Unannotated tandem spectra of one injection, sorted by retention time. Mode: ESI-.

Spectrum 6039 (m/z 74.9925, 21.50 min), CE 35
Mass;rel_int [%]
74.993;100

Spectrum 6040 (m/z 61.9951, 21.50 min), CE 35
Mass;rel_int [%]
60.992;1
61.987;100
61.995;51

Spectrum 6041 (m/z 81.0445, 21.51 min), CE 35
Mass;rel_int [%]
60.015;1
64.018;4
65.013;16
70.018;1
81.045;100

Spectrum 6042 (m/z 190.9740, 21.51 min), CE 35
Mass;rel_int [%]
74.992;1
82.040;1
90.970;2
108.055;1
132.983;2
134.981;1
150.958;2
164.046;1
164.939;5
168.960;1
172.963;1
190.974;100

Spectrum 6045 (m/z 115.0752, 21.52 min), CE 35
Mass;rel_int [%]
52.923;4
59.012;3
65.013;5
66.904;4
66.946;4
71.013;5
71.049;17
72.896;5
73.039;31
74.993;46
89.013;9
115.075;100

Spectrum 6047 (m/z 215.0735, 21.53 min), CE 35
Mass;rel_int [%]
65.957;11
66.965;23
74.993;3
92.049;3
93.053;3
132.983;3
138.039;2
142.996;4
144.000;6
144.008;5
147.100;8
148.961;17
149.115;14
159.011;2
174.940;4
188.954;2
192.951;3
215.074;100

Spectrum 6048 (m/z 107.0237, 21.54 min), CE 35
Mass;rel_int [%]
64.005;2
64.018;1
65.013;100
65.997;5
66.009;6
66.017;2
79.029;1
103.919;1

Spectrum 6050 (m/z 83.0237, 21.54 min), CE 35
Mass;rel_int [%]
65.013;2
65.997;1
83.024;100

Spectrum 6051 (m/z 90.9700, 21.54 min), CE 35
Mass;rel_int [%]
50.002;10
52.025;1
64.018;1
74.990;11
90.970;100

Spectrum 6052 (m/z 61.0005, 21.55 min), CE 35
Mass;rel_int [%]
60.992;100

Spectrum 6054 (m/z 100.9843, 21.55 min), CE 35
Mass;rel_int [%]
51.073;13
56.995;53
58.029;100
60.992;13
74.993;75

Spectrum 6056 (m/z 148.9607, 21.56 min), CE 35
Mass;rel_int [%]
65.013;2
65.997;1
67.029;1
74.993;58
75.993;2
81.045;1
90.970;1
91.029;1
106.040;6
107.024;1
122.024;1
122.035;1
130.042;1
148.961;100

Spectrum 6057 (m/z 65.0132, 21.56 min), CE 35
Mass;rel_int [%]
64.005;2
65.013;100

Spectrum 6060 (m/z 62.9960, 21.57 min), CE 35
Mass;rel_int [%]
60.992;1
62.996;100

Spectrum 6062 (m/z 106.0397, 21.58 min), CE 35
Mass;rel_int [%]
64.018;11
65.013;15
71.005;1
79.029;1
106.040;100

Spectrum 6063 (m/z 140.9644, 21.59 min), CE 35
Mass;rel_int [%]
63.961;6
74.993;100
75.993;2
99.055;2
140.964;1

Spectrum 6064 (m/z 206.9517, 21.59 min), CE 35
Mass;rel_int [%]
74.992;1
132.983;8
188.941;1
206.952;100

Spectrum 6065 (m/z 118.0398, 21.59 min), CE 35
Mass;rel_int [%]
50.002;10
64.018;54
65.013;33
66.985;7
67.029;7
77.013;27
91.012;7
91.029;54
94.992;69
118.040;100

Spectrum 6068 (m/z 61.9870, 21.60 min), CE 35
Mass;rel_int [%]
60.992;1
61.987;100
61.995;53

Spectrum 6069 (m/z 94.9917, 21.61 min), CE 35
Mass;rel_int [%]
58.971;2
68.013;3
76.969;98
78.918;1
94.992;100

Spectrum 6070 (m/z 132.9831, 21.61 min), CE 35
Mass;rel_int [%]
65.013;3
67.029;1
74.993;9
82.040;1
91.029;4
92.024;1
92.032;1
93.000;3
105.045;1
106.040;3
132.983;100

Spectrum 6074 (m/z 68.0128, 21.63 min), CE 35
Mass;rel_int [%]
50.002;39
65.997;3
68.013;100

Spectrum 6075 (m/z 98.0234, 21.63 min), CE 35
Mass;rel_int [%]
66.008;3
70.029;3
72.074;2
72.895;2
72.956;1
80.013;2
80.024;3
86.974;2
98.023;100

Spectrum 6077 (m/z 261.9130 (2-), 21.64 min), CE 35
Mass;rel_int [%]
60.992;11
74.992;30
202.947;13
215.937;17
222.106;11
222.943;14
224.942;17
225.443;11
231.949;11
235.934;36
236.434;15
244.939;19
248.899;13
257.929;100
258.429;39
261.913;82
270.919;69
271.419;17

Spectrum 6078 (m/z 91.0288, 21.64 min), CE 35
Mass;rel_int [%]
50.002;20
59.966;3
64.018;4
64.891;2
65.013;3
74.989;29
91.029;100

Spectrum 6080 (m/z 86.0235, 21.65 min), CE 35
Mass;rel_int [%]
52.310;4
53.394;4
56.225;4
61.099;4
61.731;4
64.811;4
67.553;4
68.013;7
68.891;5
86.023;100

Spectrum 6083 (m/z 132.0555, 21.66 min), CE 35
Mass;rel_int [%]
50.002;5
58.029;4
59.013;2
63.949;2
64.018;7
65.013;17
66.034;2
67.029;65
73.010;2
74.993;18
77.013;3
81.045;24
90.017;4
91.029;100
93.000;3
105.045;31
119.064;2
132.056;95

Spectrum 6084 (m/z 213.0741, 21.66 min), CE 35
Mass;rel_int [%]
63.961;10
64.969;21
65.968;1
66.965;1
92.049;3
93.053;3
94.037;1
136.043;3
137.046;2
141.000;3
142.004;5
146.096;1
147.100;8
148.112;1
149.116;11
156.011;2
157.015;2
213.078;100

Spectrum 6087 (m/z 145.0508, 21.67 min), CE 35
Mass;rel_int [%]
61.921;2
64.018;5
65.013;4
73.029;2
77.013;7
90.009;3
100.925;2
105.032;3
118.040;100
145.051;47

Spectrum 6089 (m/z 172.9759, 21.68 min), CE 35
Mass;rel_int [%]
65.013;7
67.029;3
74.993;51
81.044;2
90.970;11
91.029;8
105.045;4
106.040;4
118.040;2
119.024;7
132.056;13
132.983;100
133.984;3
146.035;12
146.071;3
154.947;4
154.959;29
172.976;88

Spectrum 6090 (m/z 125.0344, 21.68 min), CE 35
Mass;rel_int [%]
64.884;22
65.997;51
67.029;100
91.044;26
97.039;50
125.034;97

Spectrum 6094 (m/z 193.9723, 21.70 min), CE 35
Mass;rel_int [%]
50.961;2
61.987;2
82.040;2
94.992;3
109.040;3
136.939;3
167.035;3
191.975;5
193.972;100

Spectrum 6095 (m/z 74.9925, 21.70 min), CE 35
Mass;rel_int [%]
74.993;100

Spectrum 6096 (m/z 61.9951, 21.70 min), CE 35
Mass;rel_int [%]
60.992;1
61.987;100
61.995;53

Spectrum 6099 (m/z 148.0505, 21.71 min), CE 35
Mass;rel_int [%]
54.052;2
65.013;15
65.997;5
66.009;2
67.029;6
74.993;100
79.029;3
82.040;4
92.049;7
105.045;6
106.040;21
107.024;6
112.931;3
118.040;4
120.056;3
121.040;10
146.096;12
148.051;62

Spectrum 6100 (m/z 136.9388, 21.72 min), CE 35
Mass;rel_int [%]
65.013;7
65.997;6
67.029;16
68.013;8
76.990;7
78.958;34
81.045;10
93.033;5
95.024;9
95.060;5
96.008;7
109.039;13
110.035;12
134.981;7
136.939;100

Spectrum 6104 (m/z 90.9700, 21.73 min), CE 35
Mass;rel_int [%]
50.002;9
64.018;2
74.989;12
90.970;100

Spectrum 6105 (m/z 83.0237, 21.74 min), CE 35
Mass;rel_int [%]
65.013;2
68.000;1
83.024;100

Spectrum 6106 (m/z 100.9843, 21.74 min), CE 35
Mass;rel_int [%]
56.995;44
57.033;18
57.938;12
58.029;100
60.992;31
66.887;13
72.883;12
73.028;13
74.993;88

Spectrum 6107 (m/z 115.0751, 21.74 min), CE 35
Mass;rel_int [%]
58.029;5
59.013;4
65.013;9
71.013;4
71.049;17
73.039;37
74.993;58
75.999;4
89.013;8
104.851;4
109.133;4
115.075;100

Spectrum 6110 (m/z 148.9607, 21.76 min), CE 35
Mass;rel_int [%]
65.013;1
65.997;1
74.993;59
75.993;2
80.054;1
81.045;1
106.040;5
107.024;1
121.039;1
122.035;2
148.961;100

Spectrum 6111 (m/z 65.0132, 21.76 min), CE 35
Mass;rel_int [%]
64.005;2
65.013;100

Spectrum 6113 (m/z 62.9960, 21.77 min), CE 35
Mass;rel_int [%]
60.992;1
62.996;100

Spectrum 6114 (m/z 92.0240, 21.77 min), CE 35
Mass;rel_int [%]
50.002;8
51.006;2
64.005;1
64.018;1
65.013;100
65.997;2
92.024;61

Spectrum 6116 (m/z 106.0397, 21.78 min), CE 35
Mass;rel_int [%]
64.018;11
65.013;14
79.029;1
106.040;100

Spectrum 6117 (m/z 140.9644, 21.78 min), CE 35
Mass;rel_int [%]
63.961;5
70.010;1
73.087;1
74.993;100
75.993;2
93.033;1
99.055;3
114.008;2
140.965;2

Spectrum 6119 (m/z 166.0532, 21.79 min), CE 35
Mass;rel_int [%]
58.029;3
65.013;4
67.029;4
74.993;5
79.956;42
80.964;4
81.045;6
82.040;7
97.039;10
108.056;3
109.039;4
123.055;5
124.050;17
125.034;4
136.051;3
139.050;5
148.051;3
166.054;100

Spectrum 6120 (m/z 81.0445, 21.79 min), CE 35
Mass;rel_int [%]
63.961;1
64.018;5
65.013;17
66.925;1
72.880;1
81.045;100

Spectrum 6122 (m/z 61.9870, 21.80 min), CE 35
Mass;rel_int [%]
60.992;1
61.987;100
61.995;52

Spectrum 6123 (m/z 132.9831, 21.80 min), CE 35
Mass;rel_int [%]
64.018;1
65.013;3
65.997;1
67.029;1
68.024;1
74.993;8
82.040;1
91.029;3
92.024;1
92.032;1
93.000;2
106.040;3
132.983;100

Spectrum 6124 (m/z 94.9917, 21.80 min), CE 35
Mass;rel_int [%]
58.971;2
68.013;3
76.969;93
78.918;2
94.992;100

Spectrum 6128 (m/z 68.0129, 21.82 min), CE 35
Mass;rel_int [%]
50.002;37
65.997;3
68.013;100

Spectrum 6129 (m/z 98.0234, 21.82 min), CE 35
Mass;rel_int [%]
62.013;1
64.914;2
66.009;5
69.919;2
70.029;2
72.888;2
72.940;2
72.997;2
80.024;2
98.023;100

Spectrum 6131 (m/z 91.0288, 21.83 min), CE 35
Mass;rel_int [%]
50.002;21
59.966;4
64.018;3
74.990;25
83.070;1
91.029;100

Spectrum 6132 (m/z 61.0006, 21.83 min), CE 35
Mass;rel_int [%]
60.992;100

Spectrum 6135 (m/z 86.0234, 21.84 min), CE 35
Mass;rel_int [%]
55.233;3
57.025;4
59.649;3
66.857;4
72.734;4
86.023;100

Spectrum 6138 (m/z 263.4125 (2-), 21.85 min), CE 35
Mass;rel_int [%]
74.992;53
215.937;40
224.942;96
236.921;53
236.933;38
237.422;37
237.932;69
245.938;31
249.911;63
250.412;80
250.910;45
250.923;97
258.928;91
259.428;100
259.927;74
263.413;80
271.918;53
272.418;49

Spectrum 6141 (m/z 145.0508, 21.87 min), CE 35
Mass;rel_int [%]
64.018;5
65.013;9
72.996;2
77.013;11
91.029;3
92.024;3
101.060;3
104.024;6
105.032;3
105.045;3
118.040;100
130.028;2
145.051;47

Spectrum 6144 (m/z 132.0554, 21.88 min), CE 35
Mass;rel_int [%]
50.002;5
58.029;2
64.018;8
65.013;16
66.034;2
67.029;75
74.993;11
77.013;4
81.045;21
89.013;2
90.016;3
90.034;3
91.029;100
93.000;2
105.045;35
106.040;2
130.040;2
132.056;88

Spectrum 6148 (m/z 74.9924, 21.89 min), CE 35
Mass;rel_int [%]
74.993;100

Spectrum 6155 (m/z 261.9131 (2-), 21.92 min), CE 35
Mass;rel_int [%]
60.992;20
74.993;40
215.937;12
217.436;28
222.943;11
231.949;16
232.449;11
235.933;52
244.939;36
248.924;23
249.424;11
257.929;100
258.429;45
261.913;96
270.919;57
271.419;17
279.920;10
428.885;13

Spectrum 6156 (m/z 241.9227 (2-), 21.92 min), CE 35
Mass;rel_int [%]
74.993;87
76.990;9
117.390;9
145.990;9
171.067;11
202.954;10
215.943;46
215.955;15
216.443;24
226.918;10
228.933;100
228.944;13
229.433;34
241.923;79
250.940;14
330.915;9
330.937;14
356.895;10

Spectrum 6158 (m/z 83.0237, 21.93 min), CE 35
Mass;rel_int [%]
65.013;2
65.997;1
68.000;1
83.024;100

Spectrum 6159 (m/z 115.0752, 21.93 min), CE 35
Mass;rel_int [%]
59.013;6
64.018;5
69.911;5
70.001;4
70.029;5
71.013;8
71.049;15
72.960;5
72.982;6
73.040;27
74.993;48
89.013;13
115.075;100

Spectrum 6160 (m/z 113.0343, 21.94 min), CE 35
Mass;rel_int [%]
58.029;18
68.994;100
71.024;42
86.024;20
113.034;68

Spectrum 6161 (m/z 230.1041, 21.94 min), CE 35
Mass;rel_int [%]
64.049;12
65.997;17
74.993;82
76.990;24
94.992;15
105.045;15
135.942;12
148.961;22
160.050;13
190.974;100
203.058;12
203.946;13
207.948;17
212.951;13
216.926;16
216.943;25
225.942;44
230.104;18

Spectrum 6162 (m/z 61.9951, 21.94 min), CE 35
Mass;rel_int [%]
60.992;1
61.987;100
61.995;53

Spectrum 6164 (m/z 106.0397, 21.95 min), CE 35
Mass;rel_int [%]
57.904;1
64.018;10
65.013;14
67.942;1
81.072;1
106.040;100

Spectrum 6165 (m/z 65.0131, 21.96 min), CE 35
Mass;rel_int [%]
64.005;2
65.013;100

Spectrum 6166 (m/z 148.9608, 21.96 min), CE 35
Mass;rel_int [%]
65.013;1
65.997;2
67.029;1
74.993;58
75.993;2
81.045;1
90.970;1
106.040;6
107.024;1
121.039;1
121.051;1
122.024;1
122.035;1
148.961;100

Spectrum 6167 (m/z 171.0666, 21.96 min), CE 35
Mass;rel_int [%]
65.013;8
65.997;3
67.029;5
74.993;48
90.970;12
91.029;7
105.045;4
106.040;5
119.024;7
130.040;3
131.035;3
132.056;15
132.983;100
133.984;4
145.051;2
146.035;15
146.071;3
154.959;32

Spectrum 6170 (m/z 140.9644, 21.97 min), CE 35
Mass;rel_int [%]
63.961;6
74.993;100
75.993;1
80.890;1
99.055;3
114.009;2
119.966;1
140.964;2

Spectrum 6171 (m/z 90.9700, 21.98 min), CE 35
Mass;rel_int [%]
50.002;10
61.961;1
64.018;1
65.013;1
70.032;1
74.990;9
90.970;100

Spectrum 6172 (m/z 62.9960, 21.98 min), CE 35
Mass;rel_int [%]
60.992;1
62.996;100

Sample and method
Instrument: Q Exactive
Preparation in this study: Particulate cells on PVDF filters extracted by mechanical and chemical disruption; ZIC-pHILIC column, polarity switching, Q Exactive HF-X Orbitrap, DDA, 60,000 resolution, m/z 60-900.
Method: HILIC negative mode DDA
Run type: pooled QC
Run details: chromatography: HILIC; SeQuant ZIC- pHILIC (150 x 2.1mm,5um); material: Marine particulate matter
Project: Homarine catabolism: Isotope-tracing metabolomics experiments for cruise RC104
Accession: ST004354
